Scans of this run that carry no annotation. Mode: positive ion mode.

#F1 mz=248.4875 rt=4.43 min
133.029 -> 1000; 105.031 -> 746; 140.001 -> 684; 158.013 -> 640; 167.040 -> 465; 190.012 -> 456; 202.979 -> 438; 231.053 -> 438; 148.072 -> 430; 246.088 -> 421; 228.036 -> 412; 121.992 -> 404; 176.040 -> 395; 229.050 -> 377; 110.017 -> 368; 132.043 -> 368; 216.067 -> 368; 141.992 -> 351; 134.064 -> 342; 218.093 -> 333; 238.009 -> 333; 182.016 -> 316

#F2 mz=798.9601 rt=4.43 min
419.100 -> 1000; 420.104 -> 339; 404.125 -> 237; 403.124 -> 223; 182.995 -> 148; 361.749 -> 137; 564.751 -> 123; 445.954 -> 118; 128.861 -> 114; 495.089 -> 109; 244.969 -> 102; 403.163 -> 102; 628.146 -> 102; 156.944 -> 100; 620.720 -> 100; 445.152 -> 97; 391.657 -> 95; 310.904 -> 93; 326.400 -> 93; 379.123 -> 86; 423.187 -> 86; 279.101 -> 84

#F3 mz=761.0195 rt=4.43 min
133.028 -> 1000; 403.125 -> 536; 252.096 -> 397; 134.031 -> 337; 216.070 -> 306; 133.058 -> 234; 364.145 -> 230; 484.881 -> 226; 169.019 -> 214; 302.030 -> 214; 475.188 -> 210; 560.059 -> 194; 404.131 -> 190; 729.358 -> 175; 541.942 -> 171; 604.827 -> 171; 152.988 -> 167; 428.118 -> 163; 448.846 -> 163; 381.139 -> 159; 617.328 -> 159; 161.009 -> 155

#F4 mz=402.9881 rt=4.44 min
133.031 -> 1000; 125.100 -> 887; 268.102 -> 817; 328.991 -> 746; 163.145 -> 704; 253.099 -> 704; 158.963 -> 690; 256.058 -> 662; 395.158 -> 648; 132.084 -> 634; 212.081 -> 634; 252.103 -> 634; 393.242 -> 634; 105.080 -> 620; 144.077 -> 620; 395.127 -> 606; 224.059 -> 592; 251.146 -> 592; 158.925 -> 577; 289.334 -> 563; 316.870 -> 563; 227.084 -> 549

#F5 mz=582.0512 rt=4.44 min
254.058 -> 1000; 236.087 -> 779; 496.186 -> 507; 395.120 -> 427; 203.082 -> 419; 177.100 -> 371; 248.088 -> 364; 438.123 -> 349; 495.180 -> 327; 237.093 -> 309; 258.089 -> 287; 259.090 -> 268; 328.085 -> 261; 135.971 -> 228; 226.048 -> 206; 175.109 -> 184; 288.120 -> 184; 471.191 -> 184; 204.102 -> 177; 255.070 -> 177; 233.064 -> 173; 276.077 -> 169

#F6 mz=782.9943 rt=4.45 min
403.127 -> 1000; 402.879 -> 302; 209.037 -> 249; 276.907 -> 229; 781.431 -> 220; 598.558 -> 212; 617.838 -> 208; 273.036 -> 204; 466.127 -> 204; 421.132 -> 200; 404.131 -> 188; 466.180 -> 184; 403.802 -> 171; 494.876 -> 171; 639.731 -> 167; 516.849 -> 155; 343.135 -> 151; 374.818 -> 151; 509.065 -> 151; 536.719 -> 151; 646.429 -> 151; 750.302 -> 151

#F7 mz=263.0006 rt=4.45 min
190.062 -> 1000; 191.069 -> 615; 162.067 -> 422; 161.059 -> 400; 132.055 -> 171; 147.048 -> 169; 135.086 -> 123; 133.068 -> 121; 125.058 -> 114; 116.058 -> 112; 115.048 -> 110; 169.032 -> 108; 172.044 -> 108; 193.075 -> 105; 163.062 -> 103; 239.042 -> 103; 129.069 -> 101; 136.081 -> 101; 132.969 -> 99; 144.019 -> 97; 146.064 -> 97; 204.179 -> 97

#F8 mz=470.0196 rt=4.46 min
239.056 -> 1000; 323.116 -> 828; 135.080 -> 217; 390.159 -> 212; 217.055 -> 167; 271.069 -> 162; 216.085 -> 157; 121.040 -> 142; 186.128 -> 127; 184.051 -> 117; 200.857 -> 117; 106.058 -> 112; 225.073 -> 110; 288.143 -> 110; 306.878 -> 110; 263.107 -> 107; 152.887 -> 105; 345.196 -> 105; 468.064 -> 105; 214.069 -> 97; 220.099 -> 97; 268.918 -> 97

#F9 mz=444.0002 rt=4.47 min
297.084 -> 1000; 298.091 -> 223; 417.128 -> 146; 257.089 -> 140; 242.095 -> 122; 126.882 -> 120; 378.371 -> 113; 144.079 -> 96; 325.073 -> 91; 299.094 -> 89; 203.086 -> 86; 105.966 -> 82; 205.963 -> 82; 288.275 -> 77; 390.165 -> 77; 231.908 -> 75; 268.073 -> 75; 191.070 -> 74; 187.088 -> 72; 296.096 -> 72; 163.059 -> 70; 168.925 -> 70

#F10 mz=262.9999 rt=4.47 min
190.061 -> 1000; 162.067 -> 802; 161.060 -> 450; 188.096 -> 441; 234.083 -> 423; 191.066 -> 414; 243.071 -> 406; 204.054 -> 396; 147.037 -> 378; 132.058 -> 369; 117.066 -> 360; 146.064 -> 360; 252.163 -> 360; 105.073 -> 342; 138.986 -> 342; 152.926 -> 342; 179.045 -> 333; 119.049 -> 315; 120.932 -> 279; 241.025 -> 261; 108.028 -> 252; 214.006 -> 216

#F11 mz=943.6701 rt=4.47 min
120.082 -> 1000; 649.569 -> 889; 466.135 -> 871; 411.158 -> 759; 884.961 -> 759; 903.261 -> 741; 600.039 -> 722; 758.040 -> 704; 403.114 -> 685; 483.120 -> 685; 702.967 -> 685; 825.372 -> 685; 504.092 -> 667; 319.849 -> 648; 776.753 -> 648; 414.267 -> 611; 568.118 -> 611; 498.206 -> 593; 563.115 -> 593; 642.209 -> 593; 662.906 -> 574; 695.068 -> 574

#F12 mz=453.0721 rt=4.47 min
159.092 -> 1000; 130.065 -> 865; 132.082 -> 775; 257.090 -> 757; 109.019 -> 559; 142.063 -> 549; 160.092 -> 504; 106.074 -> 450; 308.005 -> 441; 245.133 -> 432; 175.072 -> 406; 205.093 -> 396; 128.935 -> 378; 131.027 -> 360; 259.000 -> 360; 334.071 -> 360; 197.886 -> 351; 133.085 -> 342; 161.093 -> 342; 147.059 -> 333; 178.018 -> 324; 175.014 -> 315

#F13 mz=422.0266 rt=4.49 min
187.087 -> 1000; 203.082 -> 897; 257.092 -> 574; 132.081 -> 462; 130.066 -> 445; 215.081 -> 219; 158.061 -> 202; 175.086 -> 136; 188.089 -> 121; 204.084 -> 106; 258.096 -> 104; 120.080 -> 92; 229.097 -> 83; 131.069 -> 80; 144.078 -> 60; 216.081 -> 57; 133.085 -> 55; 217.095 -> 45; 159.062 -> 41; 186.086 -> 37; 233.094 -> 36; 115.054 -> 29

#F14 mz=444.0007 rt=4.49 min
297.083 -> 1000; 257.088 -> 211; 225.055 -> 93; 259.096 -> 90; 325.076 -> 88; 187.089 -> 83; 298.087 -> 77; 357.059 -> 77; 352.085 -> 65; 299.096 -> 59; 416.134 -> 52; 272.014 -> 51; 166.988 -> 50; 353.154 -> 50; 186.025 -> 49; 188.068 -> 49; 227.243 -> 49; 326.083 -> 49; 189.047 -> 46; 258.093 -> 46; 309.113 -> 46; 216.082 -> 45

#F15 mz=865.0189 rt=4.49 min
444.152 -> 1000; 297.085 -> 427; 445.157 -> 255; 446.163 -> 127; 298.087 -> 75; 445.212 -> 54; 464.141 -> 49; 466.138 -> 49; 367.387 -> 44; 244.267 -> 41; 356.765 -> 36; 404.154 -> 36; 444.901 -> 36; 381.187 -> 35; 674.708 -> 33; 188.072 -> 32; 424.173 -> 32; 133.991 -> 31; 390.098 -> 31; 542.066 -> 30; 700.657 -> 30; 462.487 -> 29

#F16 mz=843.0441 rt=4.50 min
257.090 -> 1000; 422.175 -> 298; 187.087 -> 138; 258.094 -> 129; 215.085 -> 123; 376.164 -> 79; 203.082 -> 78; 130.068 -> 77; 404.158 -> 74; 424.198 -> 69; 166.092 -> 67; 176.836 -> 63; 290.869 -> 57; 464.909 -> 55; 264.063 -> 54; 288.163 -> 54; 109.069 -> 53; 711.398 -> 53; 420.161 -> 50; 662.978 -> 50; 727.621 -> 50; 144.074 -> 49

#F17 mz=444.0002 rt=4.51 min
297.083 -> 1000; 298.088 -> 224; 187.088 -> 157; 257.087 -> 156; 203.082 -> 144; 398.157 -> 101; 130.064 -> 92; 241.038 -> 90; 120.082 -> 86; 213.105 -> 81; 299.087 -> 76; 295.056 -> 75; 358.061 -> 75; 416.125 -> 73; 310.171 -> 70; 325.073 -> 66; 131.146 -> 62; 260.094 -> 59; 357.063 -> 59; 201.057 -> 55; 180.040 -> 54; 270.195 -> 54

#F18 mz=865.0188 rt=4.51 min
444.152 -> 1000; 297.084 -> 300; 445.155 -> 293; 298.086 -> 36; 446.155 -> 27; 464.139 -> 23; 296.900 -> 22; 447.168 -> 22; 586.061 -> 21; 184.222 -> 20

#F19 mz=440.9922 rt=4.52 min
297.085 -> 1000; 257.089 -> 405; 120.080 -> 290; 357.059 -> 230; 187.087 -> 195; 375.068 -> 191; 130.067 -> 183; 343.093 -> 125; 203.083 -> 102; 277.051 -> 100; 325.074 -> 98; 133.084 -> 96; 348.097 -> 84; 132.081 -> 76; 125.129 -> 75; 103.051 -> 73; 187.001 -> 72; 258.106 -> 72; 416.122 -> 72; 152.127 -> 71; 202.016 -> 69; 121.066 -> 68

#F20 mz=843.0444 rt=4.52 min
257.091 -> 1000; 422.169 -> 283; 258.095 -> 217; 376.163 -> 104; 187.085 -> 100; 203.084 -> 94; 423.175 -> 90; 404.161 -> 60; 132.078 -> 59; 259.101 -> 54; 233.092 -> 45; 130.062 -> 41; 424.179 -> 39; 421.165 -> 38; 215.083 -> 37; 377.169 -> 37; 229.089 -> 32; 131.005 -> 27; 420.154 -> 27; 155.886 -> 27; 216.085 -> 26; 125.842 -> 26

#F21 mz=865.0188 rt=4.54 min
444.152 -> 1000; 297.085 -> 344; 445.154 -> 255; 298.088 -> 68; 446.158 -> 47; 447.166 -> 29; 257.092 -> 26; 466.138 -> 26; 188.071 -> 25; 464.141 -> 21

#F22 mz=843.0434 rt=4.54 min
257.092 -> 1000; 422.169 -> 279; 258.096 -> 149; 376.166 -> 136; 215.081 -> 112; 187.087 -> 75; 132.081 -> 51; 203.081 -> 49; 423.171 -> 48; 377.164 -> 46; 404.160 -> 41; 229.099 -> 33; 166.086 -> 32; 259.093 -> 31; 466.129 -> 31; 424.176 -> 29; 120.083 -> 28; 420.158 -> 28; 405.157 -> 25; 196.152 -> 23; 130.065 -> 23; 167.102 -> 22

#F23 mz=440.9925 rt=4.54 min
297.085 -> 1000; 187.087 -> 396; 257.092 -> 328; 357.063 -> 327; 325.073 -> 145; 343.080 -> 134; 203.082 -> 128; 109.989 -> 122; 120.082 -> 122; 201.104 -> 115; 313.077 -> 112; 375.079 -> 110; 158.057 -> 103; 215.077 -> 100; 204.083 -> 99; 312.062 -> 95; 277.047 -> 82; 142.068 -> 79; 232.973 -> 73; 186.088 -> 72; 285.982 -> 72; 186.024 -> 71

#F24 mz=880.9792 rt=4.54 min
478.127 -> 1000; 434.138 -> 764; 460.107 -> 678; 325.074 -> 659; 357.059 -> 524; 444.153 -> 485; 416.125 -> 361; 462.116 -> 336; 670.702 -> 327; 241.022 -> 322; 452.140 -> 313; 461.122 -> 308; 424.123 -> 284; 252.116 -> 279; 264.067 -> 279; 343.082 -> 274; 386.076 -> 269; 734.210 -> 269; 376.079 -> 264; 479.126 -> 250; 671.206 -> 240; 203.035 -> 226

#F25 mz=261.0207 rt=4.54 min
132.087 -> 1000; 215.009 -> 611; 160.086 -> 578; 201.032 -> 567; 158.023 -> 556; 144.048 -> 544; 252.075 -> 533; 205.005 -> 500; 123.049 -> 489; 241.016 -> 478; 259.035 -> 456; 102.959 -> 444; 168.980 -> 444; 182.005 -> 433; 186.025 -> 422; 231.048 -> 422; 144.991 -> 411; 152.983 -> 400; 120.080 -> 389; 130.070 -> 389; 203.069 -> 389; 175.086 -> 378

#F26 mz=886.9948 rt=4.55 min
466.135 -> 1000; 467.137 -> 277; 264.059 -> 198; 883.273 -> 193; 435.152 -> 140; 180.000 -> 130; 247.047 -> 123; 290.055 -> 121; 448.122 -> 121; 376.168 -> 116; 649.727 -> 109; 783.608 -> 109; 468.124 -> 107; 357.706 -> 102; 383.094 -> 102; 429.346 -> 95; 463.139 -> 95; 474.151 -> 95; 484.141 -> 93; 210.043 -> 88; 445.208 -> 88; 477.094 -> 88

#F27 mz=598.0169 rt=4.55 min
511.141 -> 1000; 454.092 -> 855; 512.151 -> 532; 264.059 -> 516; 258.089 -> 495; 292.052 -> 457; 307.061 -> 403; 203.077 -> 398; 255.071 -> 382; 375.113 -> 371; 411.086 -> 349; 184.063 -> 344; 146.023 -> 339; 456.087 -> 333; 457.098 -> 317; 455.100 -> 312; 185.063 -> 290; 215.921 -> 280; 159.048 -> 263; 249.110 -> 263; 253.060 -> 263; 329.076 -> 263

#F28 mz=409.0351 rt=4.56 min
135.055 -> 1000; 107.061 -> 670; 136.062 -> 282; 353.114 -> 160; 231.065 -> 151; 203.070 -> 136; 219.066 -> 122; 108.066 -> 97; 191.072 -> 92; 354.114 -> 62; 134.934 -> 58; 325.128 -> 54; 274.109 -> 53; 287.126 -> 50; 218.051 -> 46; 121.040 -> 44; 341.151 -> 44; 135.082 -> 43; 220.076 -> 43; 225.925 -> 42; 190.070 -> 41; 288.127 -> 41

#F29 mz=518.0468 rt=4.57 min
219.108 -> 1000; 259.126 -> 914; 338.074 -> 879; 413.082 -> 810; 327.084 -> 741; 117.085 -> 724; 405.287 -> 724; 280.072 -> 707; 340.093 -> 707; 509.375 -> 707; 218.043 -> 672; 405.820 -> 672; 214.050 -> 638; 303.089 -> 638; 318.861 -> 621; 186.979 -> 603; 251.200 -> 603; 322.114 -> 603; 455.236 -> 603; 280.026 -> 586; 442.150 -> 586; 240.059 -> 551

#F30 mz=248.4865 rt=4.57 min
191.073 -> 1000; 192.079 -> 984; 220.069 -> 748; 165.068 -> 521; 164.070 -> 423; 193.083 -> 415; 206.904 -> 406; 166.072 -> 390; 231.042 -> 390; 128.045 -> 382; 120.945 -> 366; 149.911 -> 358; 221.084 -> 358; 222.099 -> 342; 180.080 -> 333; 123.060 -> 325; 138.963 -> 317; 190.069 -> 317; 168.220 -> 309; 192.056 -> 293; 196.048 -> 260; 234.952 -> 260

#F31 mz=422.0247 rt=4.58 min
130.066 -> 1000; 257.092 -> 448; 187.087 -> 438; 203.082 -> 347; 158.058 -> 285; 215.080 -> 262; 201.066 -> 184; 217.102 -> 170; 188.093 -> 131; 233.095 -> 128; 132.081 -> 123; 175.089 -> 117; 174.090 -> 112; 120.083 -> 109; 106.855 -> 98; 130.091 -> 90; 113.016 -> 84; 257.044 -> 84; 245.087 -> 83; 289.185 -> 83; 190.836 -> 81; 222.156 -> 81

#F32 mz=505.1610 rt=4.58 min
175.157 -> 1000; 256.050 -> 949; 360.383 -> 949; 385.189 -> 845; 175.033 -> 811; 192.246 -> 811; 393.127 -> 811; 219.162 -> 759; 294.827 -> 759; 372.237 -> 759; 432.995 -> 707; 415.172 -> 690; 424.859 -> 690; 503.007 -> 673; 208.927 -> 655; 241.084 -> 655; 248.959 -> 655; 390.055 -> 638; 470.522 -> 638; 264.908 -> 621; 402.116 -> 621; 429.281 -> 621

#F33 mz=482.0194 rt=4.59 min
160.088 -> 1000; 241.107 -> 419; 289.111 -> 168; 242.117 -> 135; 198.105 -> 124; 239.058 -> 119; 161.093 -> 117; 275.105 -> 106; 303.114 -> 97; 159.079 -> 88; 278.097 -> 77; 138.853 -> 71; 158.036 -> 69; 217.096 -> 69; 156.952 -> 65; 99.081 -> 61; 154.090 -> 57; 159.016 -> 57; 109.921 -> 56; 230.114 -> 56; 391.180 -> 54; 158.032 -> 53

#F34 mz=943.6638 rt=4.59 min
496.124 -> 1000; 537.392 -> 910; 538.403 -> 757; 372.088 -> 679; 212.130 -> 654; 466.073 -> 628; 922.444 -> 615; 756.262 -> 603; 559.085 -> 564; 242.997 -> 538; 542.160 -> 525; 419.136 -> 500; 729.224 -> 500; 877.306 -> 500; 536.134 -> 461; 844.338 -> 449; 710.969 -> 436; 204.091 -> 423; 496.165 -> 410; 431.163 -> 384; 539.388 -> 384; 257.057 -> 372

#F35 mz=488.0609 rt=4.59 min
240.055 -> 1000; 337.128 -> 946; 390.146 -> 749; 239.057 -> 708; 162.092 -> 694; 135.082 -> 531; 353.076 -> 408; 143.085 -> 395; 135.003 -> 374; 121.068 -> 361; 338.121 -> 340; 431.154 -> 340; 184.043 -> 333; 135.057 -> 326; 263.912 -> 326; 484.242 -> 326; 207.188 -> 306; 238.818 -> 306; 251.065 -> 299; 271.197 -> 299; 146.059 -> 279; 328.818 -> 279

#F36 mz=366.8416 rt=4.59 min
320.962 -> 1000; 194.083 -> 571; 348.953 -> 424; 318.961 -> 357; 274.999 -> 352; 321.965 -> 286; 239.044 -> 271; 273.006 -> 271; 276.004 -> 265; 273.999 -> 245; 222.979 -> 240; 241.016 -> 235; 138.017 -> 230; 146.968 -> 224; 250.132 -> 224; 272.037 -> 224; 350.955 -> 219; 242.043 -> 214; 177.159 -> 209; 171.976 -> 204; 178.072 -> 204; 179.066 -> 204

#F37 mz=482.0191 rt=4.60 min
160.087 -> 1000; 289.111 -> 206; 241.107 -> 190; 161.091 -> 158; 239.059 -> 100; 159.081 -> 90; 198.102 -> 70; 199.101 -> 37; 119.062 -> 35; 242.108 -> 29; 390.158 -> 24; 144.075 -> 24; 184.047 -> 23; 230.111 -> 23; 162.094 -> 23; 133.013 -> 22; 135.090 -> 22; 160.026 -> 22; 143.061 -> 22; 136.150 -> 22; 292.105 -> 22; 322.157 -> 22

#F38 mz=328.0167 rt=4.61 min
254.130 -> 1000; 144.080 -> 828; 211.091 -> 720; 185.110 -> 513; 183.089 -> 364; 168.077 -> 318; 255.132 -> 295; 215.027 -> 245; 172.089 -> 230; 129.003 -> 215; 250.192 -> 215; 169.071 -> 211; 169.087 -> 207; 253.277 -> 184; 236.024 -> 172; 135.881 -> 165; 113.932 -> 153; 156.954 -> 153; 167.074 -> 153; 171.087 -> 153; 184.103 -> 153; 208.094 -> 153

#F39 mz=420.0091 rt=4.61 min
187.083 -> 1000; 257.098 -> 618; 158.062 -> 551; 109.107 -> 456; 144.082 -> 404; 288.169 -> 375; 258.102 -> 368; 302.165 -> 368; 130.067 -> 346; 215.085 -> 346; 149.014 -> 338; 159.065 -> 338; 216.088 -> 338; 219.138 -> 338; 203.077 -> 331; 243.109 -> 316; 120.087 -> 309; 132.064 -> 302; 274.103 -> 294; 174.089 -> 287; 299.229 -> 287; 311.059 -> 287

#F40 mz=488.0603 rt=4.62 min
323.117 -> 1000; 239.057 -> 842; 240.060 -> 632; 229.104 -> 517; 148.164 -> 500; 286.962 -> 500; 241.081 -> 465; 375.937 -> 465; 390.159 -> 456; 241.112 -> 430; 337.122 -> 421; 423.191 -> 412; 184.052 -> 403; 470.203 -> 403; 135.081 -> 395; 267.015 -> 377; 393.163 -> 368; 402.112 -> 368; 277.895 -> 360; 348.829 -> 360; 292.920 -> 351; 404.175 -> 351

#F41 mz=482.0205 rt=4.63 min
160.087 -> 1000; 241.109 -> 454; 289.111 -> 341; 158.027 -> 173; 198.102 -> 120; 161.088 -> 105; 159.077 -> 72; 239.053 -> 70; 237.123 -> 62; 160.154 -> 58; 224.139 -> 53; 97.107 -> 50; 134.061 -> 50; 146.057 -> 50; 234.050 -> 50; 335.098 -> 50; 349.193 -> 50; 160.124 -> 48; 218.058 -> 45; 229.113 -> 45; 126.950 -> 44; 133.075 -> 44

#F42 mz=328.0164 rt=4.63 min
254.127 -> 1000; 144.081 -> 709; 185.109 -> 704; 211.088 -> 688; 143.069 -> 423; 169.077 -> 370; 255.131 -> 365; 183.091 -> 349; 161.834 -> 323; 117.052 -> 307; 154.063 -> 307; 125.033 -> 291; 130.068 -> 291; 255.154 -> 286; 203.977 -> 265; 157.079 -> 259; 184.073 -> 259; 211.120 -> 254; 156.939 -> 249; 184.108 -> 243; 133.097 -> 238; 168.081 -> 238

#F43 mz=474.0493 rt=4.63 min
239.056 -> 1000; 323.111 -> 673; 324.120 -> 331; 472.187 -> 298; 339.112 -> 294; 321.105 -> 241; 249.095 -> 229; 297.039 -> 220; 303.083 -> 212; 191.070 -> 204; 322.936 -> 204; 105.082 -> 200; 315.299 -> 200; 103.054 -> 196; 210.051 -> 196; 183.971 -> 184; 245.751 -> 184; 249.063 -> 180; 115.046 -> 171; 390.036 -> 171; 392.157 -> 171; 300.983 -> 167

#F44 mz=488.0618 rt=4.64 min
239.051 -> 1000; 323.116 -> 667; 337.116 -> 549; 153.029 -> 529; 235.132 -> 520; 121.077 -> 500; 241.071 -> 471; 242.082 -> 471; 147.057 -> 461; 255.101 -> 402; 405.175 -> 402; 132.080 -> 392; 196.068 -> 382; 366.077 -> 363; 202.046 -> 323; 247.000 -> 323; 379.926 -> 314; 481.163 -> 314; 257.070 -> 304; 309.082 -> 304; 473.120 -> 304; 390.165 -> 294

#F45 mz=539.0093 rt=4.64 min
265.101 -> 1000; 372.088 -> 410; 288.069 -> 381; 226.003 -> 366; 293.091 -> 358; 213.044 -> 336; 265.988 -> 321; 291.073 -> 321; 442.510 -> 321; 537.153 -> 313; 308.152 -> 306; 111.049 -> 299; 247.930 -> 299; 382.969 -> 291; 259.135 -> 276; 536.355 -> 276; 266.092 -> 261; 331.979 -> 261; 342.874 -> 261; 406.085 -> 254; 439.985 -> 254; 330.965 -> 239

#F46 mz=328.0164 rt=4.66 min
254.128 -> 1000; 144.080 -> 566; 185.107 -> 450; 211.086 -> 323; 168.080 -> 228; 255.127 -> 166; 169.078 -> 138; 282.127 -> 125; 256.132 -> 101; 103.054 -> 95; 193.072 -> 95; 183.086 -> 92; 140.877 -> 90; 117.081 -> 86; 119.849 -> 86; 141.081 -> 85; 117.987 -> 83; 110.040 -> 81; 133.978 -> 81; 145.083 -> 81; 155.063 -> 81; 283.135 -> 81

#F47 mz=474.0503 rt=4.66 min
239.055 -> 1000; 323.119 -> 834; 339.102 -> 319; 321.088 -> 303; 322.115 -> 295; 391.156 -> 232; 282.736 -> 220; 325.125 -> 217; 352.126 -> 213; 241.080 -> 205; 156.817 -> 201; 277.068 -> 193; 354.105 -> 193; 226.095 -> 189; 390.153 -> 185; 324.121 -> 173; 135.082 -> 169; 217.970 -> 165; 253.064 -> 161; 105.066 -> 154; 279.090 -> 154; 359.198 -> 154

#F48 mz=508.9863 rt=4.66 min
463.152 -> 1000; 481.169 -> 708; 482.149 -> 633; 213.056 -> 528; 142.018 -> 478; 464.143 -> 472; 285.047 -> 410; 439.152 -> 354; 158.016 -> 311; 160.026 -> 311; 181.066 -> 311; 223.073 -> 311; 244.087 -> 311; 195.046 -> 292; 219.120 -> 292; 357.066 -> 292; 363.152 -> 292; 187.922 -> 286; 194.119 -> 286; 206.143 -> 286; 163.145 -> 280; 224.077 -> 280

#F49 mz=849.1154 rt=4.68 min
283.096 -> 1000; 425.207 -> 497; 241.085 -> 363; 284.100 -> 188; 426.208 -> 163; 242.091 -> 68; 427.211 -> 49; 255.104 -> 49; 126.092 -> 34; 285.100 -> 30; 256.102 -> 22

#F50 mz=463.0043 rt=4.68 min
189.101 -> 1000; 355.166 -> 777; 173.088 -> 438; 146.060 -> 379; 147.068 -> 355; 148.076 -> 312; 190.104 -> 270; 118.849 -> 246; 232.121 -> 238; 140.919 -> 230; 344.146 -> 223; 421.231 -> 219; 437.687 -> 211; 254.078 -> 207; 232.095 -> 203; 407.171 -> 203; 160.074 -> 199; 155.109 -> 195; 255.091 -> 191; 100.077 -> 188; 173.069 -> 188; 217.074 -> 188

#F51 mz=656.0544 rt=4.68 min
444.179 -> 1000; 444.682 -> 800; 445.183 -> 248; 446.181 -> 152; 126.090 -> 104; 481.162 -> 101; 435.174 -> 83; 250.093 -> 78; 463.150 -> 76; 243.087 -> 64; 314.119 -> 63; 232.081 -> 57; 445.684 -> 57; 447.192 -> 57; 174.013 -> 53; 373.136 -> 53; 476.498 -> 53; 443.863 -> 52; 433.778 -> 51; 547.138 -> 50; 125.111 -> 48; 194.971 -> 48

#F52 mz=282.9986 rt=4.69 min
241.089 -> 1000; 195.077 -> 542; 255.095 -> 517; 142.077 -> 500; 126.094 -> 491; 185.092 -> 483; 116.982 -> 441; 181.066 -> 432; 153.078 -> 415; 165.006 -> 415; 168.079 -> 415; 105.070 -> 390; 250.100 -> 381; 119.085 -> 373; 242.083 -> 365; 130.070 -> 356; 200.059 -> 339; 267.031 -> 339; 196.090 -> 297; 202.020 -> 288; 213.087 -> 288; 198.076 -> 246

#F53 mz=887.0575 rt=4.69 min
463.160 -> 1000; 447.192 -> 272; 465.163 -> 212; 464.164 -> 206; 283.092 -> 176; 425.203 -> 136; 448.183 -> 125; 466.163 -> 117; 462.316 -> 110; 437.183 -> 104; 557.170 -> 104; 448.529 -> 102; 264.015 -> 98; 481.167 -> 96; 403.786 -> 93; 284.096 -> 91; 126.088 -> 89; 435.176 -> 87; 461.999 -> 87; 315.999 -> 85; 395.898 -> 85; 464.222 -> 83

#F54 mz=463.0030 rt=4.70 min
189.105 -> 1000; 146.061 -> 535; 147.069 -> 483; 422.216 -> 425; 203.066 -> 397; 201.105 -> 368; 355.144 -> 345; 188.076 -> 305; 215.117 -> 287; 192.122 -> 282; 232.084 -> 264; 126.088 -> 259; 145.067 -> 259; 173.085 -> 259; 213.052 -> 253; 250.094 -> 247; 417.217 -> 247; 445.248 -> 247; 160.084 -> 241; 213.227 -> 241; 241.084 -> 241; 342.973 -> 241

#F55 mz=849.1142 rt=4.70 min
283.096 -> 1000; 425.210 -> 488; 241.087 -> 357; 426.204 -> 196; 284.099 -> 125; 285.103 -> 112; 127.102 -> 110; 639.584 -> 108; 447.183 -> 104; 282.285 -> 99; 807.999 -> 99; 255.003 -> 97; 449.183 -> 95; 274.030 -> 93; 448.191 -> 88; 255.103 -> 86; 217.946 -> 84; 427.225 -> 84; 448.161 -> 84; 265.222 -> 82; 206.069 -> 80; 242.092 -> 80

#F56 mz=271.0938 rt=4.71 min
241.087 -> 1000; 213.095 -> 412; 223.002 -> 335; 215.929 -> 312; 232.078 -> 303; 231.884 -> 258; 233.079 -> 253; 164.036 -> 235; 198.004 -> 222; 214.088 -> 222; 198.999 -> 208; 250.089 -> 208; 242.089 -> 199; 177.790 -> 195; 212.135 -> 195; 247.927 -> 190; 228.066 -> 181; 224.080 -> 177; 263.078 -> 177; 231.929 -> 172; 141.071 -> 163; 200.008 -> 158

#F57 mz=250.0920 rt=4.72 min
142.015 -> 1000; 124.005 -> 856; 149.062 -> 779; 151.023 -> 654; 108.016 -> 539; 154.080 -> 519; 127.053 -> 510; 241.084 -> 510; 223.074 -> 490; 155.093 -> 481; 112.043 -> 471; 169.068 -> 471; 121.031 -> 452; 144.053 -> 452; 147.081 -> 452; 109.996 -> 423; 160.036 -> 423; 197.106 -> 423; 242.092 -> 423; 250.091 -> 423; 98.059 -> 414; 117.066 -> 414

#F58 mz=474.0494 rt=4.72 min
323.114 -> 1000; 239.058 -> 633; 250.181 -> 505; 240.061 -> 258; 230.114 -> 218; 281.066 -> 178; 193.070 -> 171; 196.053 -> 171; 184.049 -> 167; 388.171 -> 167; 391.170 -> 167; 225.067 -> 164; 409.227 -> 156; 105.071 -> 149; 107.966 -> 149; 224.041 -> 142; 287.019 -> 142; 256.888 -> 138; 259.132 -> 138; 322.718 -> 138; 197.131 -> 135; 211.044 -> 131

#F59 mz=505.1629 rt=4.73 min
281.830 -> 1000; 360.228 -> 979; 292.001 -> 877; 128.965 -> 857; 203.954 -> 857; 398.127 -> 857; 175.993 -> 816; 267.090 -> 816; 379.181 -> 816; 503.317 -> 755; 279.193 -> 735; 418.152 -> 714; 235.080 -> 694; 439.159 -> 694; 448.222 -> 694; 164.925 -> 653; 371.128 -> 653; 445.307 -> 653; 213.000 -> 592; 348.766 -> 592; 250.173 -> 551; 494.991 -> 551

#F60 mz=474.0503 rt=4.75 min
390.160 -> 1000; 323.118 -> 993; 239.056 -> 937; 250.179 -> 761; 211.064 -> 359; 460.218 -> 359; 259.061 -> 345; 372.152 -> 345; 240.057 -> 331; 218.896 -> 324; 277.066 -> 324; 443.201 -> 324; 410.872 -> 310; 132.080 -> 296; 249.078 -> 296; 194.935 -> 282; 239.224 -> 275; 251.153 -> 275; 207.827 -> 260; 258.882 -> 253; 274.043 -> 253; 366.983 -> 253

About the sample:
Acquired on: maXis
Preparation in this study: Compounds diluted from 10 mM DMSO stock to 10 µM in methanol; Kinetex C18 column, 7 min water-acetonitrile gradient with 0.1% formic acid; maXis qTOF, positive ESI, data-dependent MS/MS.
Method: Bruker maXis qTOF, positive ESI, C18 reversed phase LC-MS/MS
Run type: standard
Material: natural product library compound MLS001158092
Data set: NIH Natural Products Library
